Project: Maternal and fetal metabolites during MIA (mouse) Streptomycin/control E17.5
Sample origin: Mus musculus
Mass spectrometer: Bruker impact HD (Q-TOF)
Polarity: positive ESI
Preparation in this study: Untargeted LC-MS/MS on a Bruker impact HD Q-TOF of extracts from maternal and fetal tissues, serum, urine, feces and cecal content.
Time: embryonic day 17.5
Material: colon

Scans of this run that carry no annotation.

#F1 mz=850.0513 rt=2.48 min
(174.035,66) | (175.989,69) | (203.988,63) | (212.915,57) | (231.214,69) | (312.942,69) | (319.940,72) | (348.975,96) | (356.953,108) | (408.373,63) | (455.867,126) | (553.946,69) | (562.824,69) | (563.067,60) | (564.942,75) | (566.445,153) | (624.960,60) | (635.987,81) | (641.019,81) | (673.650,75) | (675.988,123) | (688.116,63) | (735.117,60) | (807.342,69) | (807.997,999) | (809.012,84) | (810.002,78) | (815.485,120)

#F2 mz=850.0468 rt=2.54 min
(164.961,54) | (234.969,106) | (256.053,61) | (267.997,50) | (319.924,65) | (328.938,59) | (437.403,90) | (451.959,81) | (474.951,56) | (486.235,59) | (501.941,50) | (522.006,61) | (523.935,59) | (556.341,50) | (558.173,56) | (611.009,65) | (631.673,61) | (649.924,70) | (676.003,56) | (714.430,50) | (741.488,63) | (749.050,68) | (807.890,63) | (807.998,999) | (808.970,61) | (809.007,117) | (810.014,120) | (850.050,431)

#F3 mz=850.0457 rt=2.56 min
(175.989,75) | (227.930,61) | (230.925,58) | (236.966,54) | (243.940,45) | (246.919,44) | (266.929,45) | (308.242,52) | (317.943,40) | (318.935,45) | (319.193,39) | (337.944,45) | (427.931,59) | (431.958,61) | (450.668,66) | (452.460,66) | (563.964,51) | (599.797,42) | (610.857,56) | (675.935,68) | (675.987,168) | (676.978,65) | (679.568,44) | (807.902,59) | (808.003,999) | (809.002,177) | (809.109,45) | (850.047,346)

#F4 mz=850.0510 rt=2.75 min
(245.941,114) | (248.910,94) | (298.180,171) | (315.939,98) | (319.932,90) | (339.938,135) | (371.016,94) | (383.980,102) | (384.120,192) | (412.895,106) | (418.485,135) | (426.167,82) | (431.937,118) | (501.009,106) | (520.545,86) | (543.887,98) | (563.959,106) | (579.022,86) | (675.986,200) | (695.993,94) | (722.780,94) | (722.879,118) | (741.071,122) | (794.030,110) | (807.939,269) | (808.005,999) | (808.996,375) | (850.058,595)

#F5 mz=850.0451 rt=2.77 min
(135.010,83) | (229.118,54) | (256.084,65) | (314.988,56) | (319.923,50) | (384.115,52) | (463.077,52) | (467.932,59) | (469.991,56) | (482.980,56) | (543.942,77) | (564.045,63) | (574.021,67) | (583.989,65) | (618.137,65) | (635.967,56) | (643.112,52) | (650.891,52) | (655.974,65) | (656.021,54) | (672.533,63) | (675.987,140) | (693.784,52) | (699.791,72) | (757.579,65) | (808.003,999) | (809.009,144) | (850.047,468)

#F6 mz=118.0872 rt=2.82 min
(81.828,52) | (87.358,52) | (103.951,48) | (115.504,134) | (116.264,78) | (118.088,999)

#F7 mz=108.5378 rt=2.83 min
(78.001,245) | (87.003,384) | (89.976,245) | (96.010,999) | (96.998,189)

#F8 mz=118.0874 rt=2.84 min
(118.070,125) | (118.087,999)

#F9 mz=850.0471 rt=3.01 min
(162.832,42) | (187.950,63) | (245.945,59) | (248.903,55) | (284.117,48) | (289.055,61) | (306.971,65) | (315.935,59) | (338.973,50) | (339.938,44) | (341.058,48) | (346.044,63) | (461.784,44) | (523.946,44) | (544.251,53) | (561.953,50) | (562.627,61) | (581.562,44) | (656.428,59) | (668.844,53) | (674.006,44) | (675.984,107) | (695.994,59) | (738.862,46) | (807.928,80) | (807.999,999) | (808.990,155) | (850.058,428)

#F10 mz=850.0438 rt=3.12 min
(137.044,79) | (190.138,72) | (245.936,82) | (302.928,68) | (319.927,79) | (335.998,75) | (387.054,72) | (398.728,72) | (429.950,68) | (431.944,79) | (451.959,185) | (452.485,92) | (454.959,68) | (549.847,75) | (577.058,82) | (585.042,123) | (628.381,96) | (638.725,75) | (656.989,113) | (693.989,185) | (698.992,113) | (783.625,75) | (807.999,999) | (809.005,215) | (809.089,99) | (810.018,92) | (848.430,86) | (850.043,564)

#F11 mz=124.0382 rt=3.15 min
(123.055,999) | (123.082,100) | (124.039,240) | (124.062,72) | (124.093,131)

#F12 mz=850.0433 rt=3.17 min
(175.988,47) | (213.009,66) | (247.940,47) | (254.969,65) | (308.089,49) | (315.120,57) | (317.935,103) | (339.940,74) | (459.757,80) | (493.025,46) | (543.963,66) | (550.911,53) | (562.904,47) | (563.970,85) | (580.448,61) | (580.600,51) | (620.218,49) | (643.913,59) | (675.989,173) | (676.370,55) | (732.566,57) | (807.936,118) | (807.996,999) | (808.760,53) | (808.921,47) | (809.014,186) | (810.016,137) | (850.046,433)

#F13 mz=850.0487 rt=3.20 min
(253.098,80) | (319.957,67) | (348.973,47) | (384.053,47) | (461.988,82) | (547.297,74) | (574.001,49) | (574.046,51) | (583.980,57) | (604.492,47) | (613.506,57) | (615.868,59) | (643.958,55) | (655.986,90) | (657.021,78) | (660.007,53) | (661.993,61) | (670.036,47) | (675.988,106) | (692.812,72) | (714.879,47) | (714.980,57) | (743.950,47) | (807.840,74) | (808.002,999) | (808.993,225) | (815.095,47) | (850.037,347)

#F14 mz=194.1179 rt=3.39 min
(89.064,108) | (91.058,54) | (135.049,61) | (156.032,140) | (177.102,104) | (191.038,72) | (194.121,999)

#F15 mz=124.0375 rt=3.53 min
(84.959,367) | (102.970,287) | (124.040,999)

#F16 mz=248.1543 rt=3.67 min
(84.088,111) | (98.063,68) | (120.082,102) | (124.990,59) | (131.048,65) | (132.102,59) | (156.112,68) | (163.040,71) | (182.998,136) | (183.017,90) | (186.167,65) | (186.985,77) | (190.106,65) | (203.223,77) | (217.057,192) | (225.064,77) | (225.094,544) | (226.062,213) | (226.095,167) | (228.151,90) | (229.123,80) | (229.158,74) | (229.191,62) | (231.209,74) | (234.161,118) | (236.033,80) | (243.091,68) | (248.154,999)

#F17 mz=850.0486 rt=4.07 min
(176.992,55) | (345.185,43) | (359.915,45) | (411.977,45) | (431.940,55) | (452.945,48) | (462.566,43) | (471.944,45) | (551.050,50) | (563.966,43) | (570.252,60) | (599.087,45) | (629.901,46) | (646.063,45) | (646.379,53) | (664.960,62) | (675.978,218) | (676.985,91) | (743.855,43) | (807.996,999) | (809.002,182) | (810.023,50) | (811.140,45) | (829.403,57) | (843.988,53) | (847.070,60) | (847.146,57) | (850.051,219)

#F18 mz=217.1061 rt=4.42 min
(105.022,45) | (135.010,42) | (147.000,85) | (149.000,66) | (149.016,43) | (155.005,36) | (155.075,45) | (165.010,148) | (167.022,97) | (168.022,63) | (170.064,69) | (174.951,46) | (175.102,43) | (177.008,78) | (181.123,60) | (183.016,147) | (184.971,49) | (193.006,160) | (193.926,46) | (194.086,46) | (195.019,278) | (195.076,43) | (207.155,58) | (209.013,39) | (211.014,160) | (213.018,45) | (213.994,43) | (217.106,999)

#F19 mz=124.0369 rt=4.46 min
(80.053,128) | (102.970,222) | (113.969,162) | (124.040,999)

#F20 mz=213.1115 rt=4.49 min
(125.988,200) | (129.984,88) | (143.998,172) | (147.992,63) | (162.010,91) | (167.006,38) | (170.018,91) | (170.964,78) | (180.028,60) | (186.093,91) | (213.110,999)

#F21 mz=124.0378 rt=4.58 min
(80.051,563) | (113.026,301) | (124.039,999)

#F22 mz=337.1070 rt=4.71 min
(115.962,68) | (122.108,65) | (128.006,65) | (131.002,74) | (158.927,77) | (185.098,86) | (193.010,163) | (213.208,92) | (249.717,80) | (255.018,92) | (256.165,104) | (259.013,163) | (266.015,80) | (278.942,83) | (288.001,65) | (290.966,101) | (292.956,122) | (293.308,83) | (309.161,142) | (309.246,95) | (317.132,104) | (317.182,86) | (318.171,77) | (319.986,95) | (325.988,92) | (326.091,65) | (326.871,86) | (337.103,999)

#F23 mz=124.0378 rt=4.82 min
(87.043,999) | (89.941,560)

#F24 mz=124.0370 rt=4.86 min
(123.056,999) | (124.040,517) | (124.056,155)

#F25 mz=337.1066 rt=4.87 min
(93.950,43) | (131.002,71) | (136.077,83) | (167.095,71) | (176.005,96) | (177.012,68) | (179.871,55) | (185.079,80) | (191.985,55) | (200.928,96) | (202.894,77) | (226.040,34) | (229.063,96) | (230.921,49) | (238.049,55) | (240.782,59) | (240.850,52) | (241.039,133) | (246.922,71) | (247.050,65) | (270.952,71) | (319.269,68) | (319.298,102) | (323.155,102) | (337.104,999)

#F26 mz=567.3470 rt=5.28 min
(86.008,44) | (114.039,74) | (146.984,34) | (160.044,999) | (162.039,34) | (188.108,33) | (191.982,44) | (214.112,43) | (215.105,32) | (216.992,30) | (241.019,36) | (258.052,40) | (300.152,34) | (308.285,33) | (330.981,33) | (347.967,36) | (372.911,37) | (399.178,36) | (428.991,48) | (430.073,34) | (435.029,36) | (511.118,34) | (513.267,43) | (515.018,37) | (526.542,33) | (546.329,45) | (549.347,30) | (567.351,561)

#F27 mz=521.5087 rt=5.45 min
(84.079,251) | (145.102,224) | (174.100,196) | (175.134,210) | (195.053,210) | (199.155,196) | (200.158,210) | (214.075,217) | (245.107,217) | (286.995,245) | (291.209,203) | (334.030,203) | (356.429,384) | (386.410,251) | (414.335,210) | (415.348,321) | (451.334,272) | (466.276,259) | (469.318,503) | (470.341,251) | (487.356,810) | (498.493,468) | (504.990,203) | (507.494,999) | (507.997,482) | (510.508,203) | (512.022,230) | (519.216,293)

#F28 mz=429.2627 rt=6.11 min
(87.076,77) | (114.066,77) | (137.048,109) | (146.997,80) | (178.962,102) | (179.142,106) | (212.158,142) | (212.857,98) | (229.162,95) | (232.031,77) | (270.029,106) | (270.957,98) | (331.208,106) | (334.103,135) | (335.237,84) | (355.054,98) | (355.255,84) | (368.288,113) | (372.248,98) | (372.834,80) | (378.111,87) | (382.221,124) | (393.174,131) | (395.257,109) | (413.327,98) | (426.730,117) | (427.153,102) | (429.266,999)

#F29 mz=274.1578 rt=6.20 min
(91.054,127) | (119.091,135) | (122.112,147) | (125.037,139) | (126.941,135) | (131.976,143) | (135.121,135) | (161.134,123) | (169.062,143) | (170.080,184) | (173.133,254) | (185.085,119) | (196.102,135) | (198.109,123) | (206.109,233) | (206.125,221) | (209.118,139) | (214.100,209) | (215.121,999) | (224.124,737) | (233.133,720) | (234.119,127) | (243.112,127) | (244.135,135) | (245.150,147) | (251.151,205) | (263.153,528) | (272.151,205)

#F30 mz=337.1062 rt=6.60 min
(109.062,101) | (117.001,80) | (135.009,112) | (172.941,101) | (191.092,80) | (195.018,115) | (209.118,108) | (212.153,73) | (232.970,133) | (235.125,91) | (244.902,73) | (262.037,91) | (263.062,70) | (263.951,66) | (265.173,98) | (269.109,63) | (276.884,73) | (290.167,70) | (291.222,94) | (303.688,94) | (303.941,98) | (317.314,80) | (322.231,332) | (328.229,94) | (329.212,129) | (335.138,98) | (335.293,94) | (337.102,999)

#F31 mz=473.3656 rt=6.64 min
(94.979,118) | (95.088,140) | (111.080,123) | (120.095,192) | (121.064,107) | (135.117,132) | (147.121,318) | (149.137,362) | (175.152,118) | (177.131,118) | (189.121,118) | (189.166,110) | (201.164,156) | (215.183,118) | (217.161,165) | (261.187,112) | (279.193,121) | (306.995,140) | (308.769,145) | (407.334,228) | (425.335,192) | (437.341,357) | (439.094,110) | (454.308,121) | (455.343,274) | (456.342,110) | (457.358,178) | (473.369,999)

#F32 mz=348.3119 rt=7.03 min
(131.051,44) | (134.022,51) | (155.064,44) | (166.112,146) | (200.000,40) | (203.073,51) | (207.054,38) | (209.118,58) | (234.132,59) | (236.080,49) | (242.255,38) | (256.267,251) | (257.271,73) | (260.261,45) | (268.998,54) | (273.163,45) | (282.938,40) | (294.944,68) | (297.155,42) | (300.296,160) | (302.941,56) | (303.667,49) | (304.278,51) | (315.205,58) | (322.956,54) | (330.960,42) | (336.148,68) | (348.312,999)

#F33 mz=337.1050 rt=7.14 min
(95.085,86) | (139.963,114) | (150.102,73) | (151.103,114) | (159.112,102) | (182.952,122) | (183.022,122) | (186.955,98) | (204.949,98) | (228.981,204) | (235.084,98) | (258.950,126) | (274.253,73) | (282.063,106) | (284.246,102) | (290.104,106) | (290.168,106) | (292.887,69) | (293.126,114) | (301.140,86) | (312.866,98) | (317.025,94) | (325.840,73) | (328.067,163) | (331.213,241) | (333.108,139) | (335.220,534) | (337.107,999)

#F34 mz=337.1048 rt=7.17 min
(123.041,94) | (151.101,70) | (159.078,98) | (169.019,94) | (207.134,101) | (213.980,105) | (215.179,66) | (226.919,70) | (239.033,70) | (265.155,125) | (277.108,133) | (287.091,62) | (293.128,62) | (293.870,86) | (300.167,78) | (315.017,125) | (319.209,101) | (324.124,129) | (325.962,129) | (326.900,82) | (330.913,82) | (332.212,78) | (335.219,246) | (337.106,999)

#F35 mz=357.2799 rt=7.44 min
(85.102,548) | (109.101,516) | (131.091,516) | (135.112,999) | (145.097,532) | (149.132,950) | (161.130,854) | (175.154,548) | (177.129,500) | (189.173,451) | (193.126,822) | (199.146,757) | (203.176,532) | (210.106,484) | (215.178,580) | (229.023,467) | (229.155,516) | (238.926,484) | (301.216,628) | (318.137,709) | (319.137,596) | (327.122,822) | (330.179,564) | (337.262,467) | (337.727,500) | (339.270,500) | (355.251,516) | (355.272,822)

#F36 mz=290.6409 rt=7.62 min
(86.098,267) | (99.994,191) | (104.105,168) | (107.087,137) | (118.921,290) | (133.048,252) | (136.930,320) | (154.942,244) | (163.009,183) | (184.072,999) | (184.207,145) | (185.081,198) | (190.962,381) | (194.969,198) | (207.021,221) | (210.940,214) | (216.982,374) | (228.977,229) | (232.066,191) | (232.968,137) | (239.034,122) | (247.969,343) | (250.073,160) | (258.049,221) | (269.106,191) | (283.155,160)

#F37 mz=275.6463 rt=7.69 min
(83.083,223) | (95.088,248) | (101.099,191) | (104.109,310) | (109.101,135) | (135.112,145) | (148.997,104) | (166.061,140) | (184.079,440) | (208.951,114) | (213.917,124) | (213.936,135) | (214.943,150) | (216.137,124) | (224.108,217) | (237.224,150) | (240.009,171) | (240.102,999) | (240.203,135) | (244.130,114) | (252.954,109) | (256.000,336) | (262.148,191) | (266.121,207) | (270.945,119) | (270.970,197) | (274.122,135)

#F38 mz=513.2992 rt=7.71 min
(86.097,103) | (104.109,652) | (105.113,72) | (124.999,44) | (135.114,28) | (140.073,46) | (146.984,106) | (162.951,23) | (180.957,26) | (184.073,75) | (198.972,40) | (212.057,26) | (240.100,40) | (311.192,39) | (311.259,131) | (312.259,23) | (329.136,23) | (334.962,24) | (358.173,24) | (418.187,23) | (447.184,40) | (454.230,30) | (457.233,820) | (458.237,132) | (476.253,33) | (476.319,73) | (483.762,28) | (513.299,999)

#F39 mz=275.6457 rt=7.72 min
(83.084,515) | (86.092,484) | (97.100,312) | (97.989,281) | (112.049,484) | (112.990,593) | (116.963,312) | (139.115,312) | (141.053,343) | (144.958,437) | (155.000,297) | (159.033,656) | (164.152,484) | (167.045,515) | (184.026,406) | (184.078,999) | (185.084,609) | (188.926,609) | (196.930,297) | (202.929,359) | (207.073,328) | (212.981,531) | (235.083,281) | (241.092,312) | (255.999,718) | (258.040,297) | (266.122,843) | (274.086,328)

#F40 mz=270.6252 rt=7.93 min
(118.924,347) | (135.121,421) | (136.933,999) | (154.939,610) | (157.969,200) | (159.189,210) | (164.980,347) | (172.008,231) | (172.957,273) | (174.960,189) | (181.032,210) | (184.043,200) | (190.963,463) | (192.957,168) | (195.017,231) | (210.124,315) | (210.976,231) | (225.116,389) | (225.229,242) | (228.977,799) | (229.993,242) | (231.000,242) | (237.220,242) | (246.981,252) | (250.980,252) | (261.157,242) | (266.016,421)

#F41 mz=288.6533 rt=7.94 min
(81.073,591) | (86.097,211) | (123.116,190) | (126.010,219) | (149.011,197) | (159.046,211) | (164.987,452) | (170.913,262) | (181.029,255) | (184.078,999) | (185.079,226) | (188.929,182) | (190.962,241) | (192.935,255) | (197.937,226) | (199.092,197) | (214.965,292) | (225.052,204) | (237.993,306) | (240.102,335) | (244.264,262) | (245.232,190) | (254.008,321) | (256.000,627) | (260.126,262) | (266.094,211) | (274.015,372) | (287.137,270)

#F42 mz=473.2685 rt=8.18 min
(104.109,44) | (123.120,58) | (154.946,79) | (172.954,123) | (190.967,56) | (192.960,52) | (195.003,80) | (212.982,52) | (228.981,68) | (229.054,44) | (270.931,76) | (308.945,116) | (313.274,336) | (314.282,99) | (326.960,61) | (351.984,48) | (415.227,78) | (433.235,999) | (434.233,46) | (442.742,107) | (443.250,179) | (444.737,61) | (449.195,83) | (451.749,222) | (467.213,122) | (468.207,61) | (471.334,73) | (473.269,772)

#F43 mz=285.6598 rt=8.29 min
(86.101,426) | (112.993,558) | (125.132,514) | (137.130,323) | (148.118,338) | (165.121,338) | (167.047,309) | (172.956,749) | (180.962,323) | (181.962,588) | (184.071,999) | (190.958,470) | (198.969,353) | (210.965,309) | (214.935,294) | (217.978,309) | (240.030,235) | (240.099,206) | (242.274,235) | (268.298,602) | (273.195,500) | (275.049,309) | (276.717,411) | (276.848,264) | (277.155,426)

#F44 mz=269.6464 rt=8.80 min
(111.083,247) | (137.047,346) | (145.107,208) | (154.936,228) | (168.082,228) | (180.966,188) | (189.039,237) | (190.922,297) | (192.964,148) | (194.064,326) | (203.953,198) | (226.249,415) | (228.234,168) | (235.204,158) | (244.260,999) | (254.009,287) | (254.246,643)

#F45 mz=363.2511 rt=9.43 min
(118.990,93) | (166.052,89) | (167.019,53) | (218.879,49) | (240.936,77) | (244.909,57) | (247.085,105) | (264.256,105) | (279.156,49) | (296.043,61) | (306.940,73) | (313.901,117) | (329.282,65) | (338.859,129) | (355.044,53) | (360.826,73) | (361.152,97) | (361.171,101) | (361.355,85) | (363.251,999)

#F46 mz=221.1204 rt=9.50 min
(79.051,78) | (91.053,61) | (93.073,112) | (97.969,112) | (106.856,48) | (112.997,85) | (128.961,116) | (130.979,65) | (137.055,75) | (141.022,102) | (149.013,358) | (151.108,72) | (167.025,136) | (175.023,72) | (175.098,109) | (175.142,65) | (184.097,157) | (191.099,92) | (193.093,85) | (211.036,41) | (221.118,999)

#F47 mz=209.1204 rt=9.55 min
(81.075,100) | (84.961,75) | (93.072,57) | (102.971,98) | (103.025,95) | (105.072,118) | (109.101,60) | (117.075,60) | (131.003,178) | (131.038,95) | (132.050,166) | (133.104,69) | (149.014,290) | (150.028,86) | (153.022,69) | (154.986,86) | (165.102,52) | (167.025,396) | (167.879,66) | (168.037,57) | (168.121,57) | (172.107,141) | (179.129,123) | (181.109,416) | (185.030,46) | (209.122,999)

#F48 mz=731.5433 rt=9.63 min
(86.097,11) | (125.003,12) | (184.074,423) | (185.079,23) | (197.121,13) | (319.199,14) | (337.205,28) | (341.183,12) | (374.261,123) | (374.761,58) | (375.262,18) | (377.268,999) | (378.270,200) | (379.275,30) | (478.340,17) | (551.394,52) | (551.901,47) | (552.402,20) | (576.903,13) | (577.423,14) | (728.551,10)

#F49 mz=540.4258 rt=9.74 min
(155.103,31) | (169.085,144) | (181.028,28) | (197.087,35) | (270.282,422) | (271.286,122) | (337.203,65) | (339.219,52) | (345.221,30) | (355.208,32) | (357.233,40) | (367.326,90) | (379.862,27) | (395.758,28) | (396.362,57) | (397.361,31) | (398.768,49) | (399.260,71) | (399.766,139) | (400.271,29) | (408.781,56) | (409.274,54) | (425.292,29) | (478.332,133) | (479.364,36) | (498.495,34) | (537.313,54) | (540.427,999)

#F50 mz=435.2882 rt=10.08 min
(81.072,29) | (83.088,72) | (95.084,33) | (97.105,29) | (109.099,42) | (113.002,473) | (119.068,28) | (121.094,29) | (125.059,33) | (131.013,41) | (151.143,40) | (169.027,999) | (170.027,29) | (179.187,30) | (187.038,339) | (187.071,36) | (213.006,36) | (221.235,34) | (239.133,28) | (249.257,43) | (251.278,32) | (263.054,33) | (279.280,28) | (305.286,95) | (315.809,33) | (323.293,40) | (416.331,29) | (435.284,208)

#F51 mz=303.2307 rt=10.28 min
(149.982,79) | (175.043,110) | (190.158,66) | (216.119,101) | (240.268,110) | (259.247,48) | (300.900,53) | (301.294,370) | (303.228,999)
